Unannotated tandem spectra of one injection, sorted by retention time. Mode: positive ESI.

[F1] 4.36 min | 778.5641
124.9628 3
144.0687 1
145.0690 1
146.9474 6
184.0451 100
185.0495 6
186.0541 1
200.1018 1
236.1282 10
237.1304 1
307.2111 1
309.2271 1
476.3348 3
477.3352 1
494.3426 18
495.3525 5
496.3424 2
502.3507 4
519.3475 1
520.3597 10
521.3677 1
573.4858 3
574.4866 2
595.4713 10
596.4748 4
641.4456 1
717.4631 2
719.4639 6
720.4656 2
757.5890 7
758.5899 2
762.5833 1
775.4018 1
775.5853 2
776.5284 3
778.5655 44

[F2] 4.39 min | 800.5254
86.0513 6
91.0091 1
95.0430 1
104.0661 1
124.9616 2
146.9480 28
164.9615 3
184.0452 100
185.0475 6
309.2254 3
437.1982 1
593.4547 7
594.4589 4
615.4370 31
616.4415 15
617.4462 4
621.4944 2
622.4812 1
739.4348 16
740.4355 9
743.4727 4
744.4781 1
745.4792 2
782.6012 1
797.5193 2
798.5093 17
800.5319 4

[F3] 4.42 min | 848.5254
86.0517 4
93.0284 2
109.0589 2
123.0433 1
131.0490 2
139.0388 2
146.9481 45
147.9493 2
164.9597 5
171.0892 2
179.9511 1
184.0445 9
197.1013 2
337.2578 3
341.1817 1
359.2449 2
360.2539 3
461.2000 2
487.2143 5
524.3064 2
546.2900 2
575.5007 2
643.4711 12
644.4716 4
645.4684 1
665.4545 100
665.5497 1
666.4578 46
667.4603 11
668.4661 1
789.4507 40
790.4518 20
791.4645 7
845.5129 2
846.5444 2
848.5247 28

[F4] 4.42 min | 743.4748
81.0060 6
123.0429 7
135.0822 6
137.0213 8
137.0579 8
146.9491 11
149.0988 8
163.9787 10
184.0446 100
185.0457 6
191.0789 7
194.9760 86
195.0721 6
195.9769 6
197.0497 6
311.2415 6
489.2448 25
490.2490 7
495.2899 9
533.2515 6
549.4914 7
557.4438 7
581.4491 9
592.2597 6
593.2762 10
594.2752 7
602.5104 6
603.4365 30
604.4459 8
621.4446 6
701.4183 7
740.5383 7
741.3721 6
741.4620 8
741.5480 7
743.4748 80

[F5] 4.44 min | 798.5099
67.0050 2
86.0513 8
91.0105 2
117.0314 2
121.0634 2
124.9637 2
146.9481 73
147.9505 3
164.9615 5
173.1022 2
184.0450 81
185.0489 2
197.0540 3
211.0675 2
307.2111 4
309.2281 5
310.2359 2
437.2027 7
438.2072 2
461.1949 2
474.2877 3
520.3508 4
592.2692 2
593.4538 16
594.4658 5
596.4598 2
615.4392 100
616.4421 37
617.4490 9
739.4332 42
740.4347 22
741.4392 5
745.5033 2
795.5051 26
796.5076 17
798.5090 46

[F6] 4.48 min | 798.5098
86.0512 8
93.0283 2
97.0220 2
121.0605 3
124.9623 2
131.0505 2
133.0652 4
146.9475 43
164.9605 5
184.0451 100
185.0491 6
197.0488 2
235.1803 2
265.0797 2
309.2269 5
310.2345 2
437.1969 4
491.2570 3
493.2622 3
494.2721 3
520.3497 2
543.2825 2
545.3004 3
593.4568 15
594.4578 6
595.4571 2
615.4382 83
616.4391 34
617.4472 5
739.4367 31
740.4420 14
741.4435 3
745.5001 3
795.5045 59
796.5098 44
798.5117 36

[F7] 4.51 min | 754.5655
86.0525 1
123.0026 1
124.9630 1
144.0692 3
162.0796 1
181.0578 1
184.0448 57
185.0486 3
200.1016 1
209.0504 1
236.1268 19
237.0883 1
237.1296 2
309.2291 1
365.2659 1
452.3322 5
453.3319 1
454.3295 1
468.3320 1
470.3412 42
471.3432 12
472.3456 2
485.3588 1
502.3483 7
503.3543 2
520.3581 16
521.3629 5
522.3594 1
752.5140 1
754.5650 100

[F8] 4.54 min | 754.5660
86.0518 1
124.9631 3
135.0795 1
144.0689 3
146.9489 1
149.1003 1
163.9783 3
184.0450 100
185.0492 5
186.0482 1
215.1557 1
233.1663 1
236.1273 12
285.2238 7
307.2113 3
311.2425 1
452.3284 4
470.3403 21
471.3477 5
502.3479 4
520.3583 9
521.3630 4
569.4507 1
595.4616 1
617.4548 4
751.5168 1
752.5156 1
752.5724 1
754.5645 47

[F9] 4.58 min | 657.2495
109.0612 3
418.3565 2
459.2128 5
461.2191 2
519.4378 13
520.2451 2
520.4382 3
532.2474 2
533.2534 9
543.2318 2
547.2617 2
548.2721 3
552.2153 7
553.2203 4
575.2597 2
579.2150 12
580.2170 4
581.2158 5
592.2664 19
593.2752 18
594.2612 17
595.2578 7
596.2597 3
601.3143 6
606.2878 4
607.2115 9
607.2852 10
608.2133 2
608.2886 3
639.2390 14
640.2392 6
641.2402 4
653.2822 4
654.2830 100
655.2847 43
657.2503 9

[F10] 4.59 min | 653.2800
109.0613 1
319.2091 1
459.2121 2
460.2116 1
491.1869 1
493.2002 1
505.2026 1
506.2007 1
507.2184 1
519.2369 2
533.2355 1
545.2537 1
546.2620 1
547.2671 3
548.2689 1
551.2089 10
552.2084 4
578.2346 1
579.2540 1
591.2552 1
593.2582 22
594.2609 9
595.2579 3
606.2825 11
607.2876 7
608.2932 1
621.2513 2
622.2577 1
623.2278 1
624.2313 1
625.2800 1
638.2513 1
639.2405 1
650.3465 1
651.3442 1
653.2803 100

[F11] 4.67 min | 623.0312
289.9249 4
290.9110 4
331.9401 7
333.9349 4
336.3113 9
351.9467 5
353.9413 4
373.9508 4
393.9598 19
395.9602 4
413.9692 10
415.9634 12
455.9812 15
457.9767 4
475.9885 18
477.9834 33
478.9818 4
540.0023 94
541.0064 12
558.0163 30
623.0320 100

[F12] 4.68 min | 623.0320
289.9252 4
329.9421 4
331.9398 9
336.3139 4
351.9482 6
393.9607 17
413.9680 11
415.9655 14
455.9825 18
457.9780 5
475.9872 18
477.9837 30
540.0029 87
541.0048 10
558.0145 30
623.0318 100

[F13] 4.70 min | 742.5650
80.0027 3
95.0431 2
137.0977 2
144.0669 4
151.0416 1
184.0444 28
185.0460 2
194.9759 27
236.1267 20
237.1295 2
237.2011 2
313.2636 2
339.2761 2
440.3310 8
441.3385 2
458.3408 39
459.3447 12
472.3591 4
495.2684 3
496.2632 2
497.3111 2
502.3525 6
520.3599 21
521.3621 8
522.3685 2
547.4724 2
549.4944 4
550.4921 2
551.3231 3
605.4554 1
607.3915 2
608.3975 2
632.2925 1
703.4380 2
740.4281 2
742.5652 100

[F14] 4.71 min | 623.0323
289.9248 6
331.9405 11
333.9362 4
336.3123 4
349.9524 4
351.9473 7
353.9415 5
373.9521 4
393.9607 20
395.9576 4
413.9663 10
415.9638 11
455.9789 18
457.9756 6
475.9873 19
477.9836 32
540.0029 100
541.0043 10
558.0142 28
623.0323 97

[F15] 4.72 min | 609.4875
83.0403 2
95.0074 3
95.0423 3
97.0224 3
105.0287 2
107.0454 5
109.0244 16
109.0610 55
110.0639 6
111.0777 4
119.0460 3
121.0630 5
123.0803 3
127.0737 2
133.0658 14
137.0605 11
147.0836 3
149.0980 2
151.0792 6
155.0744 4
165.0971 2
179.0779 5
287.2551 5
305.2677 100
306.2715 21
307.2742 3
321.3002 8
322.3097 2
457.3996 11
461.2304 3
475.4091 82
476.4128 29
477.4189 5
547.2679 21
548.2694 10
607.2910 79

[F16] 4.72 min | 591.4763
83.0418 1
95.0435 2
123.0431 1
133.0657 2
145.0680 3
147.0472 1
151.0436 2
159.0859 3
161.1018 2
165.0601 2
171.0888 2
173.1024 3
187.0835 2
187.1201 2
189.1015 2
309.3100 4
310.2956 19
311.2978 3
319.2115 1
327.3245 4
373.3374 1
383.3211 2
384.3274 1
397.3729 8
398.3719 2
401.3315 11
402.3363 3
439.3883 8
440.3900 3
457.3976 100
458.4012 33
459.4057 5
533.2515 9
534.2554 3
588.2305 2
591.4764 2

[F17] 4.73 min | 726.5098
86.0515 1
107.0462 1
124.9622 2
131.0488 1
135.0797 1
149.0996 1
159.0849 1
184.0452 100
185.0492 5
215.1552 1
233.1642 1
236.1252 1
239.2156 2
299.2433 7
300.2465 1
446.3373 1
472.3586 2
494.3412 1
495.2629 2
496.2654 3
520.3601 1
551.3270 2
552.3300 3
553.3313 2
583.4719 17
584.4736 6
585.4758 2
607.3946 1
608.3962 3
609.3942 1
664.4573 2
685.4382 3
686.4396 1
726.5085 3

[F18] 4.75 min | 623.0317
287.9311 4
289.9258 5
290.9104 4
331.9400 9
351.9464 5
353.9449 4
393.9608 18
395.9560 4
413.9682 13
415.9638 14
455.9805 18
457.9752 5
475.9875 17
477.9835 34
540.0027 90
541.0049 10
558.0135 32
559.0176 4
623.0322 100

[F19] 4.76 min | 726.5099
124.9627 1
131.0491 1
184.0451 100
185.0496 5
201.1366 1
236.1275 2
299.2419 6
300.2437 2
446.3398 3
472.3567 2
495.2639 3
496.2627 3
520.3625 1
551.3256 2
552.3290 5
553.3345 1
583.4708 14
584.4752 7
585.4752 1
607.3909 2
608.3926 4
609.3952 2
664.4643 1
685.4370 2
723.5010 1
726.5107 3

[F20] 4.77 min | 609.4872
109.0612 100
119.0477 19
121.0266 10
133.0653 22
135.0447 17
137.0610 15
145.0671 18
147.0459 11
157.0683 14
159.0848 21
161.0646 20
171.0865 14
173.0662 12
179.0781 18
187.0847 19
189.0996 11
197.1040 11
201.1015 11
215.1190 11
221.1305 11
305.2671 18
355.3249 12
357.3018 23
383.3222 31
383.3552 14
395.3578 10
411.3532 43
412.3568 15
439.3501 23
440.3531 10
547.2667 25
548.2702 14
591.4763 30
592.4756 14
607.2916 73
609.4891 11

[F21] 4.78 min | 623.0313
289.9246 5
291.9222 4
331.9400 8
336.3139 4
351.9460 6
393.9598 16
413.9673 10
415.9655 11
455.9811 13
457.9750 4
475.9883 19
477.9839 29
478.9842 4
540.0027 80
541.0053 10
558.0143 27
623.0320 100

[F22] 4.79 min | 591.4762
93.0260 4
119.0468 6
123.0434 3
124.0496 3
133.0648 4
145.0646 4
151.0408 3
161.0642 3
173.0676 3
185.1053 3
187.0841 3
201.1093 3
203.1160 5
221.1300 5
305.2712 3
309.3113 25
310.2950 100
311.3005 20
327.3207 19
328.3346 3
334.2209 9
357.3034 6
383.3176 4
439.3832 3
457.3964 22
458.4009 7
460.2117 3
461.2249 4
505.2240 3
533.2513 28
534.2603 9
544.2542 3
573.4635 3
588.2296 5
589.2397 4
591.4781 15

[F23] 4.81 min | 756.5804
124.9635 1
144.0681 3
184.0451 49
185.0474 6
186.0492 1
236.1267 17
237.1300 2
285.2253 1
454.3472 6
455.3482 1
472.3568 42
473.3607 11
474.3637 2
502.3478 5
503.3465 1
520.3592 19
521.3606 5
522.3651 1
753.5250 2
754.5650 1
756.5806 100

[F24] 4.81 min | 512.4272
69.0217 6
75.9917 37
81.0243 5
83.0390 19
95.0438 16
97.0214 9
97.0579 11
107.0445 12
108.0506 5
109.0612 15
111.0374 5
111.0776 11
112.0363 7
121.0623 18
123.0787 14
124.0483 7
125.0581 6
135.0814 37
149.0993 18
150.1044 9
205.1695 37
206.1749 9
212.9886 10
223.1828 34
224.1843 8
252.2103 19
253.2220 6
270.2219 9
284.2032 6
298.2214 100
299.2247 30
311.2419 6
313.2619 5
316.2338 23
317.2357 6
509.2506 5

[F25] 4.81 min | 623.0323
289.9283 4
290.9080 4
331.9383 9
336.3129 5
351.9464 6
393.9590 19
413.9675 12
415.9621 10
455.9810 16
457.9790 5
475.9879 16
477.9825 31
478.9777 4
540.0031 90
541.0052 9
558.0153 26
623.0319 100

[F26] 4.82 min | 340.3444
69.0201 5
81.0221 5
86.0521 5
88.0310 5
93.0293 4
95.0443 8
97.0232 10
97.0591 6
100.0336 4
102.0505 7
107.0455 7
115.0361 6
123.0423 12
128.0679 3
130.0820 4
135.0787 9
137.0298 4
137.0616 8
147.0817 5
149.0977 5
160.0574 3
172.1416 4
186.1567 4
256.2416 6
257.2451 4
264.2706 3
284.2706 4
340.3441 100

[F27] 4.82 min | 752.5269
124.9621 2
144.0682 1
184.0451 100
185.0486 5
236.1266 10
454.3463 4
472.3569 29
473.3612 3
502.3472 3
520.3602 12
521.3639 2
752.5263 4

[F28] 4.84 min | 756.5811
144.0681 3
162.0816 1
184.0452 16
185.0486 2
236.1271 17
237.1312 2
454.3458 6
455.3495 2
472.3576 42
473.3614 12
474.3647 2
502.3487 5
503.3518 2
520.3587 17
521.3627 6
522.3673 1
753.5258 1
756.5812 100

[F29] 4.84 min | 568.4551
75.9922 18
81.0242 7
83.0405 4
93.0270 4
95.0417 6
97.0218 3
97.0589 12
107.0449 6
109.0614 5
111.0397 4
111.0769 5
121.0628 21
122.0661 3
123.0793 10
135.0812 22
136.0842 4
137.0978 5
139.0767 3
149.0990 12
163.1174 5
177.1348 3
197.1058 2
219.1868 35
220.1913 7
237.1992 34
238.2022 5
266.2292 9
267.2292 2
282.2598 5
294.2254 3
310.2966 5
312.2377 100
313.2414 20
314.2428 2
330.2506 9
336.3125 3

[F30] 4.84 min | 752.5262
86.0512 1
124.9625 2
144.0670 2
162.0818 1
184.0450 100
185.0475 6
236.1273 16
454.3472 7
472.3573 53
473.3606 6
502.3470 6
503.3531 1
520.3600 22
521.3624 3
752.5284 4

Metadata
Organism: Pseudo-nitzschia multistriata
Mass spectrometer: impact HD
Preparation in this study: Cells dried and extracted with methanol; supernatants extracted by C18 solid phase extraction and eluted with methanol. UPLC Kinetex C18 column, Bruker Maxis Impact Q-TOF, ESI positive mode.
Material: cells (endometabolome)
Study: Pseudo-nitzschia multistriata
